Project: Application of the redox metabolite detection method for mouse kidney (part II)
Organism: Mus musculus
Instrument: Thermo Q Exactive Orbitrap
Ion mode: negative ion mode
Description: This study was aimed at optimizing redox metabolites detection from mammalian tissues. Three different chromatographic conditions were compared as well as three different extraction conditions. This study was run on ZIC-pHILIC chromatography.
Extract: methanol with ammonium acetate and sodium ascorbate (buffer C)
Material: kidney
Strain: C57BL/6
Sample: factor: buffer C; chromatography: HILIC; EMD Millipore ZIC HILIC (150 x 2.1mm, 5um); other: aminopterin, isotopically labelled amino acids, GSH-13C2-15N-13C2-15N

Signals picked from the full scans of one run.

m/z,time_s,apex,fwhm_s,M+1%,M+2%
432.586,378,1.1e5,22,-,-
179.030,378,1.1e5,19,-,-
114.020,378,9.3e4,40,-,-
159.078,378,9.0e4,18,-,-
198.954,378,8.8e4,19,-,-
215.093,378,8.1e4,12,-,-
202.109,378,7.3e4,15,-,-
125.995,378,6.8e4,9,-,-
146.547,378,6.1e4,12,-,-
340.104,380,2.8e5,15,-,-
249.055,380,5.6e5,17,10,6
126.987,380,1.4e5,12,-,-
273.073,380,1.1e5,28,7,-
443.571,380,6.4e4,6,-,-
386.035,380,6.4e4,7,-,-
141.092,380,6.3e4,21,-,-
96.977,381,3.7e5,53,-,-
143.046,381,2.6e5,27,-,-
142.015,381,2.5e5,18,-,-
255.032,381,2.1e5,18,-,-
384.061,381,2.0e5,18,18,-
499.088,381,1.8e5,14,21,-
338.073,381,1.3e5,15,27,-
529.071,381,1.1e5,13,26,-
294.179,381,1.0e5,20,-,-
228.000,381,8.2e4,25,-,-
154.015,381,7.7e4,43,-,-
366.105,381,7.0e4,5,-,-
149.097,381,6.7e4,18,-,-
309.057,381,6.6e4,18,-,-
166.023,381,6.1e4,25,-,-
146.046,383,4.3e5,18,-,-
189.041,383,3.6e5,15,-,-
137.036,383,1.4e5,19,-,-
107.934,383,1.2e5,74,-,-
193.036,383,6.2e4,10,-,-
238.128,383,6.1e4,4,-,-
113.061,384,7.8e4,39,-,-
441.082,384,6.6e4,4,-,-
161.009,386,6.2e5,18,7,-
353.037,386,3.0e5,12,17,9
178.037,386,1.1e5,22,-,-
128.997,386,1.0e5,117,-,-
359.027,387,6.8e4,6,-,-
256.046,389,6.2e4,14,-,-
392.048,389,9.7e4,33,-,-
125.900,389,7.9e4,24,-,-
421.183,390,2.4e5,18,-,-
413.084,390,2.3e5,20,21,-
207.004,390,1.6e5,15,-,-
199.016,390,1.2e5,22,-,-
134.047,390,6.5e4,6,-,-
342.567,390,6.2e4,6,-,-
95.980,392,4.7e5,179,-,-
136.040,392,3.0e5,21,-,-
155.108,392,1.4e5,46,-,-
241.145,392,6.5e4,9,-,-
199.098,393,2.9e5,24,-,-
191.028,393,2.8e5,25,-,-
242.078,393,1.1e5,13,-,-
464.189,393,8.0e4,15,-,-
110.025,393,6.8e4,28,-,-
134.028,393,6.3e4,13,-,-
191.011,395,2.6e5,10,-,-
155.046,395,2.3e5,19,-,-
417.572,395,1.8e5,15,49,-
129.014,395,1.8e5,7,-,-
99.045,395,1.5e5,15,-,-
164.065,395,1.2e5,22,-,-
399.031,395,9.8e4,12,33,-
127.077,395,7.1e4,38,-,-
183.103,395,6.3e4,19,-,-
217.016,396,1.6e5,22,-,-
221.067,396,8.8e4,14,-,-
267.099,396,8.2e4,27,-,-
94.977,396,7.1e4,10,-,-
143.035,398,1.2e5,28,-,-
200.174,398,8.8e4,34,-,-
318.966,398,8.2e4,10,-,-
161.046,398,8.0e4,28,-,-
373.022,398,7.2e4,21,-,-
275.022,398,6.9e4,9,-,-
281.028,398,6.6e4,10,-,-
390.037,399,6.1e5,16,-,-
189.088,399,2.4e5,22,-,-
343.029,399,1.5e5,18,-,-
173.026,399,9.4e4,18,-,-
836.156,399,9.1e4,15,-,-
316.152,400,1.6e5,15,-,-
115.076,401,5.9e5,182,-,-
217.108,401,2.7e5,19,-,-
385.052,401,2.6e5,15,18,-
213.186,401,8.4e4,33,-,-
295.995,401,6.3e4,18,-,-
105.936,402,2.2e5,128,-,-
348.979,402,9.1e4,9,-,-
261.006,403,1.1e5,21,-,-
213.002,404,4.8e5,24,-,-
293.114,404,3.1e5,15,-,-
372.971,404,2.6e5,30,-,-
223.046,404,1.5e5,3,-,-
252.994,404,1.2e5,24,-,-
619.040,404,7.5e4,12,-,-
427.011,404,7.5e4,15,-,-
281.112,404,6.4e4,3,-,-
193.024,405,6.2e5,28,10,-
131.024,405,2.9e5,24,-,-
152.981,405,1.9e5,77,-,-
344.035,405,1.2e5,4,-,-
421.003,405,8.4e4,13,-,-
117.056,405,7.9e4,67,-,-
390.049,405,7.6e4,30,-,-
156.943,405,7.1e4,12,-,-
243.062,407,5.9e5,18,10,-
191.029,407,3.1e5,13,-,-
293.997,407,2.4e5,34,-,-
144.976,407,1.9e5,111,-,-
129.025,407,1.9e5,13,-,-
150.042,407,1.2e5,21,-,-
191.032,407,1.1e5,7,-,-
222.098,407,9.1e4,15,-,-
94.993,407,8.0e4,88,-,-
228.124,407,6.9e4,7,-,-
343.054,408,3.4e5,16,14,-
129.015,408,1.8e5,12,-,-
153.999,408,1.0e5,6,-,-
350.110,408,9.5e4,8,-,-
180.034,408,9.1e4,19,-,-
239.140,408,8.3e4,55,-,-
371.975,408,8.2e4,20,-,-
250.058,408,6.8e4,15,-,-
188.101,408,6.6e4,10,-,-
423.040,408,6.4e4,18,-,-
129.026,408,6.3e4,6,-,-
303.035,408,6.3e4,14,-,-
213.077,408,6.1e4,6,-,-
261.055,410,2.2e5,16,12,-
152.023,410,2.0e5,16,-,-
301.068,410,7.8e4,12,-,-
120.012,410,7.1e4,10,-,-
141.092,410,6.5e4,40,-,-
235.009,410,6.3e4,6,-,-
187.098,411,4.6e5,19,-,-
93.045,411,9.2e4,15,-,-
108.020,411,8.5e4,15,-,-
239.060,411,8.2e4,24,-,-
166.023,411,7.2e4,40,-,-
265.164,411,6.3e4,4,-,-
177.092,413,2.6e5,110,-,-
325.042,413,1.8e5,14,-,-
367.005,413,1.2e5,16,20,-
146.082,413,9.8e4,19,-,-
112.999,413,6.1e4,21,-,-
153.999,414,3.4e5,6,-,-
153.030,414,8.0e4,19,-,-
127.040,414,7.8e4,12,-,-
233.078,414,7.7e4,16,-,-
176.020,414,7.6e4,33,-,-
233.030,415,1.2e5,18,-,-
232.029,415,7.7e4,11,-,-
409.044,416,2.2e5,3,-,-
304.068,416,2.0e5,21,10,13
122.968,416,1.9e5,46,-,-
215.067,416,1.6e5,15,-,-
408.060,416,1.5e5,3,-,-
207.045,416,8.7e4,31,-,-
366.051,416,7.9e4,10,37,-
74.993,416,7.1e4,43,-,-
130.999,416,6.5e4,43,-,-
348.994,417,8.3e4,14,-,-
174.978,417,4.0e5,16,-,-
305.030,417,2.0e5,9,12,-
327.012,417,1.9e5,15,11,-
348.029,417,7.4e4,24,-,-
78.959,417,6.5e4,10,-,-
272.071,418,8.0e4,22,-,-
171.103,419,4.8e5,18,12,-
102.056,419,1.2e5,36,-,-
191.029,419,1.0e5,18,-,-
328.981,419,8.0e4,11,-,-
200.174,419,6.9e4,51,-,-
384.061,420,1.4e5,15,25,-
173.057,420,1.7e5,16,-,-
191.011,420,9.8e4,12,-,-
236.005,422,2.4e5,30,-,-
175.072,422,2.3e5,18,-,-
244.046,422,1.4e5,15,-,-
204.034,422,1.3e5,15,-,-
159.066,422,9.7e4,30,-,-
214.970,422,9.7e4,16,-,-
125.900,422,7.2e4,24,-,-
112.012,422,6.6e4,30,-,-
96.977,423,3.0e5,7,-,-
285.998,423,2.4e5,19,-,-
122.086,423,2.1e5,19,-,-
302.161,423,1.6e5,15,-,-
321.047,423,1.3e5,43,-,-
287.993,423,1.2e5,13,-,-
132.067,423,9.8e4,16,-,-
212.018,423,6.4e4,15,-,-
